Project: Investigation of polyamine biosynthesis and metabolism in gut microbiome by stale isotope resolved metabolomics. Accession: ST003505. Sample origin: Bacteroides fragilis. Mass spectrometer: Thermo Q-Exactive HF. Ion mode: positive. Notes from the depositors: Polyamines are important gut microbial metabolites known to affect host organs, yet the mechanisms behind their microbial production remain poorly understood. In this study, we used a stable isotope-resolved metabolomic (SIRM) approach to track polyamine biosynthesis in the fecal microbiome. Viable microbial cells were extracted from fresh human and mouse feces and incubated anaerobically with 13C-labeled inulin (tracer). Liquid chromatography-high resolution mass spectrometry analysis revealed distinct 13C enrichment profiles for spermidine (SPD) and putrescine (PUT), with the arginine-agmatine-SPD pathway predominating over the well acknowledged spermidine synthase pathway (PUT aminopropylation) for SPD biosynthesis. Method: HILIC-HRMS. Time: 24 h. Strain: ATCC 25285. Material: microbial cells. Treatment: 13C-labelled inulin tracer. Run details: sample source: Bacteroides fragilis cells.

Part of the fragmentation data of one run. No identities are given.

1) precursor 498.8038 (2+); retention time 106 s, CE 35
216.1233 1.000
202.1076 0.536
123.1171 0.446
391.7437 0.340
284.6834 0.250
159.0654 0.232
392.2453 0.189
285.1827 0.181
84.0814 0.160
184.1335 0.145

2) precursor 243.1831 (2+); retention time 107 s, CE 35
102.0919 1.000
193.1389 0.568
123.1172 0.482
202.1077 0.476
243.1835 0.467
302.1967 0.435
345.2393 0.266
143.0942 0.202
193.6402 0.174
81.0706 0.152

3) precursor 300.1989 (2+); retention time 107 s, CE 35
193.1388 1.000
143.0943 0.667
216.1233 0.623
202.1076 0.594
123.1172 0.586
102.0919 0.519
250.1546 0.309
300.1989 0.267
159.0654 0.226
302.1965 0.213

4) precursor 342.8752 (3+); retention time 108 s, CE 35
202.1075 1.000
143.0943 0.755
123.1171 0.745
216.1233 0.423
145.0497 0.304
81.0705 0.271
102.0918 0.244
246.1339 0.208
159.0655 0.206
346.1493 0.178

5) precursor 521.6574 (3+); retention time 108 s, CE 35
216.1233 1.000
202.1076 0.909
123.1172 0.508
284.6835 0.326
299.0619 0.286
285.1818 0.266
159.0654 0.264
284.1861 0.228
184.1335 0.207
485.2860 0.188

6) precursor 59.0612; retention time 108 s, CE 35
59.0612 1.000
56.6364 0.013
50.8677 0.012

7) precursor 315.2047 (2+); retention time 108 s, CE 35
102.0919 1.000
123.1172 0.914
202.1076 0.868
193.1387 0.709
225.0432 0.532
143.0942 0.474
246.1337 0.424
216.1232 0.374
223.0639 0.368
145.0497 0.364

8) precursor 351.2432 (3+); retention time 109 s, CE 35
202.1076 1.000
123.1172 0.608
102.0918 0.441
193.1388 0.426
143.0943 0.424
184.1334 0.245
145.0498 0.204
81.0706 0.190
284.1858 0.161
216.1232 0.160

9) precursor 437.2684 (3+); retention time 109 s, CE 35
202.1076 1.000
123.1172 0.635
216.1234 0.519
102.0919 0.307
145.0498 0.307
143.0943 0.282
184.1335 0.267
284.6837 0.224
246.1338 0.212
284.1861 0.201

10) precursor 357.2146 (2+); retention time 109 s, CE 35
216.1234 1.000
143.0943 0.864
250.1546 0.702
202.1076 0.594
123.1172 0.559
159.0654 0.414
250.6562 0.223
115.0394 0.196
81.0706 0.169
184.1335 0.152

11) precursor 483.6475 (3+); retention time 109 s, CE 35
202.1076 1.000
216.1234 0.531
123.1172 0.467
284.6836 0.330
284.1861 0.276
184.1335 0.263
102.0919 0.248
285.1819 0.240
483.6468 0.227
485.2868 0.209

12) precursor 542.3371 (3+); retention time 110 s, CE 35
133.0862 1.000
177.1126 0.287
342.3284 0.172
202.6311 0.144
123.1173 0.142
304.8794 0.140
202.1078 0.130
216.1235 0.125
283.1757 0.119
239.1491 0.110

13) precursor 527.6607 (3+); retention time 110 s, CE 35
133.0862 1.000
202.1075 0.427
177.1124 0.341
123.1172 0.237
113.1078 0.224
239.1499 0.147
376.2689 0.145
284.6839 0.132
285.1831 0.131
476.8203 0.125

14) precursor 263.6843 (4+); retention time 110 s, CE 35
202.1075 1.000
123.1173 0.893
193.1387 0.700
102.0918 0.555
143.0942 0.510
302.1964 0.369
81.0706 0.307
120.0580 0.252
145.0500 0.218
95.0861 0.177

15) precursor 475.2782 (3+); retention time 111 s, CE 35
216.1233 1.000
202.1076 0.762
123.1172 0.654
381.3002 0.605
159.0654 0.500
143.0944 0.327
260.1495 0.323
475.2740 0.237
363.1715 0.230
145.0499 0.208

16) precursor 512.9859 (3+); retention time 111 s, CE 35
202.1077 1.000
216.1233 0.946
133.0862 0.939
123.1172 0.712
284.6836 0.502
246.1341 0.488
406.7488 0.483
184.1336 0.347
256.2637 0.303
391.7440 0.292

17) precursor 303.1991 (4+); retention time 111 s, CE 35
202.1076 1.000
123.1171 0.742
102.0918 0.474
143.0943 0.457
304.8775 0.258
202.4940 0.245
113.0601 0.222
145.0497 0.191
216.1233 0.190
114.5655 0.158

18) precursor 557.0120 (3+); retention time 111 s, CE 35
538.5200 1.000
133.0862 0.711
270.2796 0.442
539.5228 0.399
360.1918 0.317
520.5095 0.268
252.2688 0.267
119.0859 0.262
177.1125 0.230
263.1394 0.180

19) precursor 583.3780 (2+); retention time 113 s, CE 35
216.1233 1.000
202.1075 0.916
102.0919 0.673
123.1172 0.610
583.3762 0.484
84.0814 0.441
184.1699 0.359
503.3382 0.298
284.1857 0.283
285.1811 0.279

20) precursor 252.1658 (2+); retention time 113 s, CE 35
120.0578 1.000
302.1965 0.778
123.1173 0.725
202.1076 0.591
102.0919 0.568
81.0704 0.231
202.1215 0.207
80.0269 0.192
252.1660 0.176
145.0500 0.147

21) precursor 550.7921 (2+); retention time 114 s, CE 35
495.2665 1.000
230.1139 0.717
439.2039 0.710
383.1410 0.667
327.0785 0.550
337.2240 0.234
136.0760 0.194
183.1495 0.189
155.0817 0.171
365.2191 0.157

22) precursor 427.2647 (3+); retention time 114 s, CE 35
202.1076 1.000
216.1234 0.904
123.1172 0.618
143.0943 0.448
250.1546 0.307
284.6836 0.273
215.1393 0.251
159.0654 0.237
184.1335 0.213
285.1834 0.199

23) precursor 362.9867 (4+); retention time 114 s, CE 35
202.1076 1.000
123.1172 0.578
143.0943 0.472
216.1235 0.344
102.0919 0.274
284.6838 0.233
184.1336 0.219
193.1388 0.203
145.0498 0.182
284.1859 0.151

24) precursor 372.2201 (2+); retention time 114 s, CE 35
143.0943 1.000
123.1172 0.868
216.1234 0.844
202.1076 0.782
265.1598 0.639
102.0919 0.524
159.0653 0.416
145.0498 0.401
246.1339 0.370
250.1546 0.352

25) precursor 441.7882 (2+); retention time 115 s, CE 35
216.1233 1.000
202.1076 0.839
123.1172 0.714
334.7278 0.549
102.0918 0.524
441.7881 0.519
159.0654 0.361
184.1335 0.348
284.6835 0.332
84.0814 0.265

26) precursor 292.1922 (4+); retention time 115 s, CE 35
202.1077 1.000
123.1172 0.675
143.0944 0.567
193.1389 0.447
302.1967 0.318
102.0919 0.310
216.1235 0.297
81.0706 0.230
145.0498 0.205
184.1336 0.171

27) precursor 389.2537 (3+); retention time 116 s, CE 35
202.1076 1.000
123.1172 0.597
223.0639 0.550
216.1234 0.520
225.0432 0.509
143.0944 0.455
299.0621 0.435
102.0919 0.331
184.1335 0.285
193.1389 0.262

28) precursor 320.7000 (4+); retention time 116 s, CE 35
202.1077 1.000
123.1172 0.750
143.0944 0.696
216.1234 0.562
145.0498 0.284
250.1546 0.281
159.0655 0.214
184.1335 0.193
245.1500 0.192
416.2279 0.164

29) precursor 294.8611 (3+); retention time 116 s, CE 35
202.1077 1.000
123.1172 0.769
143.0943 0.741
216.1234 0.551
149.0237 0.544
102.0919 0.401
193.1391 0.332
81.0706 0.285
302.1966 0.269
250.1545 0.246

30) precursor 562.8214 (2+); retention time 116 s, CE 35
583.3239 1.000
227.1026 0.795
171.1495 0.762
199.1080 0.753
455.2658 0.632
217.1342 0.582
120.0811 0.537
344.1819 0.504
342.1813 0.494
245.1285 0.442

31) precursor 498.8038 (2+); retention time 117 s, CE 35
216.1234 1.000
202.1076 0.532
123.1172 0.481
391.7438 0.360
284.6836 0.253
159.0655 0.237
84.0815 0.202
285.1828 0.186
392.2453 0.183
89.0604 0.180

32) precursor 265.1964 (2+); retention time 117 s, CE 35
102.0919 1.000
123.1173 0.864
265.1962 0.607
146.1177 0.479
283.0308 0.469
81.0705 0.429
215.1520 0.385
202.1076 0.384
346.2222 0.381
95.0861 0.344

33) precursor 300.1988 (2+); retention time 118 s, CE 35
193.1388 1.000
143.0943 0.870
216.1234 0.832
202.1077 0.779
123.1172 0.691
102.0919 0.607
250.1545 0.373
159.0655 0.329
300.1994 0.287
302.1965 0.282

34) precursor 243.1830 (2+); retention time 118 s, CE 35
102.0919 1.000
193.1388 0.675
243.1832 0.558
302.1965 0.447
123.1172 0.422
202.1076 0.326
345.2385 0.238
193.6406 0.133
81.0706 0.126
143.0943 0.114

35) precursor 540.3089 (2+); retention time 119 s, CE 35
215.1395 1.000
340.3214 0.736
200.1397 0.571
283.2635 0.390
86.0971 0.336
123.1173 0.198
211.1445 0.190
102.0919 0.170
256.2636 0.155
308.1971 0.155

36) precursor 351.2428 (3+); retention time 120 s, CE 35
202.1077 1.000
123.1173 0.580
102.0919 0.376
193.1390 0.370
143.0943 0.366
159.0653 0.351
184.1335 0.264
81.0706 0.219
145.0499 0.186
302.1965 0.170

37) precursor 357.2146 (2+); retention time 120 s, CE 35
216.1235 1.000
143.0944 0.844
250.1547 0.745
202.1077 0.641
123.1172 0.590
159.0655 0.406
115.0395 0.305
250.6565 0.208
81.0706 0.193
145.0498 0.176

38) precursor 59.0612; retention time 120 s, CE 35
59.0612 1.000
54.2223 0.018

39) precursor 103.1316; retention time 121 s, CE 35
103.1316 1.000
74.0972 0.998
58.0660 0.382
72.0816 0.183
75.1005 0.107

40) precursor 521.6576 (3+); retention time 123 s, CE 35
216.1235 1.000
202.1078 0.905
123.1172 0.532
299.0622 0.502
284.6837 0.353
159.0654 0.283
285.1822 0.275
223.0637 0.235
284.1865 0.210
184.1338 0.200

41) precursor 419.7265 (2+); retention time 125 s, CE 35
70.0659 1.000
230.1139 0.727
155.0818 0.278
183.1495 0.273
337.2236 0.241
217.1350 0.230
213.0873 0.187
86.0971 0.141
252.1351 0.133
202.1080 0.127

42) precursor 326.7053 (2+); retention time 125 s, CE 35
244.1296 1.000
70.0659 0.841
185.1651 0.538
72.0816 0.511
86.0971 0.440
147.0767 0.370
169.1338 0.289
213.1601 0.189
227.1030 0.184
130.0502 0.141

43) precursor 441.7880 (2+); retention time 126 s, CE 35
70.0659 1.000
230.1139 0.543
216.1232 0.484
202.1077 0.479
123.1172 0.382
102.0919 0.358
86.0971 0.321
334.7275 0.252
159.0657 0.243
341.3244 0.235

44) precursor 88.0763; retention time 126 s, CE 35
88.0764 1.000
70.0659 0.017
54.0096 0.006

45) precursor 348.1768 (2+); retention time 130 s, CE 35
189.0872 1.000
217.0822 0.666
86.0971 0.639
72.0815 0.413
201.1237 0.375
173.1287 0.323
171.0767 0.290
154.0501 0.255
126.0553 0.213
70.0659 0.178

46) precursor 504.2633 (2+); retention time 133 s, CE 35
70.0659 1.000
187.1080 0.783
244.1295 0.658
129.1025 0.448
155.0818 0.381
127.0869 0.337
86.0971 0.292
72.0816 0.287
171.0768 0.264
147.0767 0.149

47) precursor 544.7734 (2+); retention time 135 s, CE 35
86.0607 1.000
442.7278 0.978
215.1395 0.974
171.0768 0.949
120.0812 0.631
443.2293 0.623
177.1025 0.538
230.1137 0.519
86.0971 0.517
143.0817 0.488

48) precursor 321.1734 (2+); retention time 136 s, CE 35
70.0659 1.000
400.2305 0.579
173.1289 0.523
249.1458 0.454
86.0971 0.310
329.1936 0.277
72.0816 0.267
304.8756 0.245
60.0453 0.239
127.0868 0.231

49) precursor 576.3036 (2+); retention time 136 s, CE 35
314.1714 1.000
217.1187 0.794
110.0718 0.613
235.1194 0.495
211.1444 0.444
183.1496 0.412
171.0768 0.362
266.1254 0.327
223.1556 0.323
251.1505 0.322

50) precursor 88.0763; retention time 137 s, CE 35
88.0764 1.000
70.0659 0.016
72.0452 0.012
78.8782 0.007
58.0017 0.006

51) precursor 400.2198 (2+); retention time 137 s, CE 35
70.0659 1.000
127.0870 0.385
155.0818 0.371
156.0771 0.357
84.0815 0.228
129.1026 0.218
110.0717 0.204
244.1294 0.188
72.0817 0.175
86.0971 0.152

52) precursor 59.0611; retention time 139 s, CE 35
59.0612 1.000
54.7889 0.016
53.4030 0.014
56.7102 0.014
52.6094 0.012

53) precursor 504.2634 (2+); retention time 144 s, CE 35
70.0659 1.000
187.1080 0.793
244.1297 0.685
129.1025 0.445
155.0818 0.375
171.0766 0.319
127.0870 0.309
202.1075 0.252
72.0815 0.245
86.0972 0.171

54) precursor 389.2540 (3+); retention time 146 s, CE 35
202.1076 1.000
123.1171 0.658
216.1233 0.597
143.0944 0.530
129.1026 0.510
223.0637 0.479
84.0816 0.474
86.0972 0.451
225.0434 0.447
184.1336 0.400

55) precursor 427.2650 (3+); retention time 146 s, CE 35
202.1077 1.000
244.1296 0.929
216.1233 0.880
123.1172 0.582
229.0017 0.558
143.0944 0.467
215.1394 0.405
250.1544 0.304
214.9861 0.276
184.1336 0.269

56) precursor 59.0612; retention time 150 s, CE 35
59.0612 1.000
58.0659 0.013
57.9494 0.006

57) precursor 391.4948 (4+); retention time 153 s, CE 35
149.0236 1.000
202.1077 0.354
216.1235 0.221
143.0944 0.168
123.1173 0.152
167.0343 0.127
284.6841 0.093
150.0270 0.089
250.1546 0.086
145.0499 0.076

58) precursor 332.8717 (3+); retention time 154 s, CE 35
173.1287 1.000
202.1077 0.816
86.0971 0.716
156.0770 0.712
123.1172 0.635
216.1233 0.611
143.0942 0.587
223.0638 0.548
237.1239 0.538
185.1652 0.473

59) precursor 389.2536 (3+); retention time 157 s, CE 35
202.1076 1.000
216.1235 0.596
123.1171 0.526
223.0641 0.508
143.0942 0.442
184.1335 0.379
225.0429 0.376
299.0619 0.359
102.0919 0.320
193.1388 0.244

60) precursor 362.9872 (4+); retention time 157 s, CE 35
300.2902 1.000
202.1078 0.994
123.1173 0.601
256.2640 0.552
143.0945 0.444
102.0919 0.376
216.1238 0.366
284.1866 0.215
302.1976 0.201
184.1335 0.192
